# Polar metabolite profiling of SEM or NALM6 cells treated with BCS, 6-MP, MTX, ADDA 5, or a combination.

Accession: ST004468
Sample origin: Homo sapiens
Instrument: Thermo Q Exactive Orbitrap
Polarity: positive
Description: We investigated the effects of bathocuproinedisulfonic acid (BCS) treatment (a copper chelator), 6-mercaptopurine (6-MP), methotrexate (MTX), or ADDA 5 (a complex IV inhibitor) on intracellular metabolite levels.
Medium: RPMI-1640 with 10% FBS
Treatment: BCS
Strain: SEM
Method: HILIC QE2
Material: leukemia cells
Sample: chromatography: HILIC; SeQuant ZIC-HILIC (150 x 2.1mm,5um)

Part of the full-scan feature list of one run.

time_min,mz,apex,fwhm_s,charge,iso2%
7.13,141.102,1.8e5,9,-,-
7.13,194.093,1.8e5,7,-,-
7.13,157.109,1.7e5,6,-,-
7.13,85.028,1.7e5,13,-,-
7.13,180.113,1.6e5,19,-,-
7.13,199.083,1.6e5,4,-,-
7.13,165.087,1.6e5,15,-,-
7.13,212.114,1.5e5,12,-,-
7.13,239.114,1.5e5,9,-,-
7.13,202.119,1.5e5,36,-,-
7.13,198.099,1.4e5,7,-,-
7.13,180.088,1.4e5,53,-,-
7.13,207.088,1.4e5,10,-,-
7.13,250.130,1.4e5,9,-,-
7.13,275.124,1.4e5,27,-,-
7.18,146.081,2.5e5,22,-,-
7.21,230.186,6.4e5,12,-,-
7.26,121.040,5.1e5,9,-,-
7.26,242.113,3.5e5,10,-,-
7.26,417.113,2.2e5,10,-,-
7.28,245.077,1.5e6,7,-,-
7.28,217.082,1.4e6,6,-,-
7.28,387.103,1.4e6,9,1,-
7.28,109.040,1.3e6,6,-,-
7.28,306.082,1.2e6,10,1,-
7.28,271.092,1.2e6,9,1,-
7.28,289.103,1.1e6,6,-,-
7.28,202.071,1.1e6,6,-,-
7.28,433.109,1.0e6,7,1,-
7.28,452.076,1.0e6,9,1,-
7.28,84.044,9.9e5,6,-,-
7.28,124.063,8.7e5,7,-,-
7.28,121.081,8.7e5,10,-,-
7.28,538.005,8.6e5,9,1,-
7.28,201.087,8.3e5,9,-,-
7.28,358.124,8.2e5,7,-,-
7.28,174.040,8.0e5,6,-,-
7.28,189.087,7.5e5,6,-,-
7.28,272.076,6.9e5,7,-,-
7.28,227.066,6.6e5,7,-,-
